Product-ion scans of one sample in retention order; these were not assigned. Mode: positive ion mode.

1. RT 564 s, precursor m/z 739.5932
strong (>30%): 381.298
medium (5-30%): 737.386 723.487 556.251 466.568 463.115 446.122 423.332 385.190 383.301 382.300 379.911 309.129 301.219 277.995 277.179 227.028 226.952 220.931 187.772 125.059 93.073

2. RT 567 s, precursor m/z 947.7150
strong (>30%): 486.365 485.362
medium (5-30%): 487.364

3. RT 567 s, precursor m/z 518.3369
strong (>30%): 516.399 515.403 515.345 473.841 448.308 438.234 327.714 326.910 303.105 302.084 277.101 276.080 275.264 270.321 253.125 252.874 244.958 226.948 171.123 171.001 159.969 148.044

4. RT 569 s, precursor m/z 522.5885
strong (>30%): 485.358 270.313
medium (5-30%): 520.581 519.289 486.353 482.851 398.327 388.859 362.408 355.233 320.860 311.267 296.190 292.165 229.928 226.956 212.107 184.889 161.096

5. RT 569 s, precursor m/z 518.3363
strong (>30%): 518.343 515.372 515.335 381.311 276.080 271.095 270.318 250.950 237.115 237.033 226.945 49.052
medium (5-30%): 516.356

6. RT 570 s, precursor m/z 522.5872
strong (>30%): 519.352 485.362
medium (5-30%): 520.584 486.363 485.438 483.350 467.746 447.282 423.327 398.907 388.848 337.838 298.313 296.285 286.683 270.311 261.231 234.023 222.077 149.101

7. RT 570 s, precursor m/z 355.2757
strong (>30%): 353.260 343.868 335.337 332.306 331.303 328.325 314.298 313.286 295.275 288.935 200.862 148.089 130.081 99.063

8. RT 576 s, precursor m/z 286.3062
strong (>30%): 284.295
medium (5-30%): 271.732 271.257 269.294 268.298 268.262 267.201 262.172 261.885 261.158 255.187 248.061 229.935 220.946 198.910 181.157 164.995 158.974 157.894 149.133 128.148 76.927

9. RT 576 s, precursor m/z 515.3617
strong (>30%): 512.589 495.238 479.253 474.368 473.358 473.321 472.988 472.274 430.927 429.746 397.288 397.253 309.900 243.018 226.888 206.078 167.114

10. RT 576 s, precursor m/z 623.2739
strong (>30%): 573.253 546.256 545.254
medium (5-30%): 605.315 585.356 577.261 575.251 574.264 558.258 557.783 544.213 513.225 503.237 473.218 430.931 421.227 340.360 283.263 226.052 224.132 188.140 156.143

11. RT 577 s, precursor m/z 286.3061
strong (>30%): 284.299 284.188 268.295 235.827 214.972 163.088 132.080

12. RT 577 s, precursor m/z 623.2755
strong (>30%): 623.285 545.250
medium (5-30%): 606.278 605.270 574.248 573.244 564.276 546.572 546.259 536.267 535.267 513.246 504.253 503.238 501.217 486.192 485.361 485.235 387.064 350.992 340.350 162.913

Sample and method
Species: Cyanobacteria
Mass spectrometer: maXis
Preparation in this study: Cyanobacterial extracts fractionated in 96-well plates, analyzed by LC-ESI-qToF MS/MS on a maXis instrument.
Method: LC-ESI-qToF MS/MS, maXis
Data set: Cyanobacteria
Accession: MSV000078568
